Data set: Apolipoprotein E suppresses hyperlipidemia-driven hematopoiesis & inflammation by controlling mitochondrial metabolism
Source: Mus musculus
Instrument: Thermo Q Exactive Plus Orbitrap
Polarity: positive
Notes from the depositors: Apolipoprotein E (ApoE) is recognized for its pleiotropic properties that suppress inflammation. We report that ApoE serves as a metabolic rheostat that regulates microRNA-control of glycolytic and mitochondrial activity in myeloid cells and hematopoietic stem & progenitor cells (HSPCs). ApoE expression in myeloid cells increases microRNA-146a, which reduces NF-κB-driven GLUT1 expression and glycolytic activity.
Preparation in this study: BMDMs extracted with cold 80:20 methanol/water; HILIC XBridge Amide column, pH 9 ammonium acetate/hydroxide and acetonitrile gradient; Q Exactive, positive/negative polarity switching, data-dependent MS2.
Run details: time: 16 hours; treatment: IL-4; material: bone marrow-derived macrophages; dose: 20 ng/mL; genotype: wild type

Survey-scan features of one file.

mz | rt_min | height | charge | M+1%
230.084 | 6.68 | 9.5e4 | - | -
166.072 | 6.68 | 7.8e4 | - | -
206.077 | 6.71 | 8.6e5 | 1 | 11
241.049 | 6.71 | 5.5e5 | - | -
225.072 | 6.71 | 3.6e5 | - | -
140.002 | 6.71 | 2.6e5 | - | -
224.088 | 6.71 | 1.8e5 | - | -
223.058 | 6.71 | 9.7e4 | - | -
96.922 | 6.74 | 3.9e5 | - | -
80.948 | 6.74 | 2.0e5 | - | -
122.096 | 6.74 | 8.4e4 | - | -
121.974 | 6.74 | 7.9e4 | - | -
139.050 | 6.77 | 3.4e5 | - | -
127.072 | 6.77 | 3.3e5 | - | -
272.185 | 6.77 | 2.3e5 | - | -
188.128 | 6.77 | 1.3e5 | - | -
200.103 | 6.77 | 1.2e5 | - | -
252.144 | 6.77 | 1.1e5 | - | -
98.919 | 6.77 | 1.0e5 | - | -
100.076 | 6.77 | 8.9e4 | - | -
162.112 | 6.77 | 8.4e4 | - | -
121.040 | 6.77 | 8.0e4 | - | -
126.077 | 6.77 | 7.9e4 | - | -
266.138 | 6.77 | 7.8e4 | - | -
302.196 | 6.80 | 6.8e5 | 1 | 16
214.088 | 6.80 | 3.4e5 | - | -
202.161 | 6.80 | 2.4e5 | - | -
113.107 | 6.80 | 1.5e5 | - | -
243.134 | 6.80 | 1.1e5 | - | -
170.073 | 6.80 | 1.1e5 | - | -
196.077 | 6.83 | 1.2e6 | 1 | 9
195.081 | 6.83 | 2.7e5 | - | -
425.137 | 6.83 | 2.2e5 | - | -
177.102 | 6.83 | 2.2e5 | - | -
160.075 | 6.83 | 2.2e5 | - | -
196.007 | 6.83 | 2.0e5 | - | -
156.984 | 6.83 | 9.8e4 | - | -
170.089 | 6.83 | 9.5e4 | - | -
175.108 | 6.83 | 8.3e4 | - | -
171.084 | 6.85 | 1.4e6 | - | -
152.070 | 6.85 | 6.8e5 | 1 | 10
247.166 | 6.85 | 5.7e5 | 1 | 14
172.169 | 6.85 | 1.3e5 | - | -
170.074 | 6.85 | 1.2e5 | - | -
152.107 | 6.85 | 8.6e4 | - | -
83.063 | 6.85 | 7.6e4 | - | -
112.050 | 6.88 | 2.5e5 | - | -
228.098 | 6.88 | 2.5e5 | - | -
194.009 | 6.88 | 2.4e5 | - | -
134.060 | 6.88 | 1.5e5 | - | -
170.075 | 6.88 | 1.4e5 | - | -
176.128 | 6.88 | 1.1e5 | - | -
224.149 | 6.88 | 1.0e5 | - | -
244.154 | 7.00 | 4.0e5 | - | -
108.081 | 7.00 | 8.6e4 | - | -
733.994 | 7.03 | 2.4e5 | - | -
178.144 | 7.03 | 1.4e5 | - | -
716.023 | 7.03 | 1.2e5 | - | -
731.998 | 7.06 | 2.0e5 | - | -
170.129 | 7.06 | 1.7e5 | - | -
146.117 | 7.06 | 1.0e5 | - | -
528.180 | 7.06 | 9.4e4 | - | -
545.206 | 7.06 | 8.2e4 | - | -
722.014 | 7.06 | 8.2e4 | - | -
118.123 | 7.08 | 2.5e5 | - | -
240.144 | 7.08 | 2.1e5 | - | -
718.020 | 7.11 | 1.4e5 | - | -
138.091 | 7.11 | 1.3e5 | - | -
144.982 | 7.20 | 1.6e6 | - | -
730.000 | 7.20 | 1.2e5 | - | -
152.107 | 7.23 | 1.7e5 | - | -
130.097 | 7.23 | 1.3e5 | - | -
130.109 | 7.26 | 1.8e5 | - | -
715.087 | 7.26 | 7.4e4 | - | -
74.071 | 7.29 | 7.4e5 | - | -
116.107 | 7.29 | 2.5e5 | - | -
735.991 | 7.29 | 2.2e5 | - | -
276.180 | 7.29 | 1.8e5 | - | -
720.017 | 7.29 | 1.1e5 | - | -
132.081 | 7.29 | 8.6e4 | - | -
189.058 | 7.29 | 8.3e4 | - | -
713.563 | 7.29 | 7.6e4 | - | -
207.113 | 7.32 | 6.7e5 | 1 | 16
118.065 | 7.32 | 2.4e5 | - | -
130.065 | 7.32 | 1.7e5 | - | -
159.092 | 7.32 | 1.2e5 | - | -
144.102 | 7.32 | 8.3e4 | - | -
556.053 | 7.34 | 2.0e5 | - | -
148.133 | 7.34 | 1.8e5 | - | -
872.073 | 7.37 | 2.1e5 | - | -
104.091 | 7.37 | 2.0e5 | - | -
131.049 | 7.37 | 2.0e5 | - | -
144.081 | 7.37 | 1.9e5 | - | -
145.133 | 7.37 | 1.8e5 | - | -
103.054 | 7.37 | 1.3e5 | - | -
104.146 | 7.40 | 1.2e6 | - | -
104.095 | 7.40 | 7.9e5 | - | -
104.100 | 7.40 | 4.7e5 | - | -
104.120 | 7.40 | 4.5e5 | - | -
192.121 | 7.40 | 2.7e5 | - | -
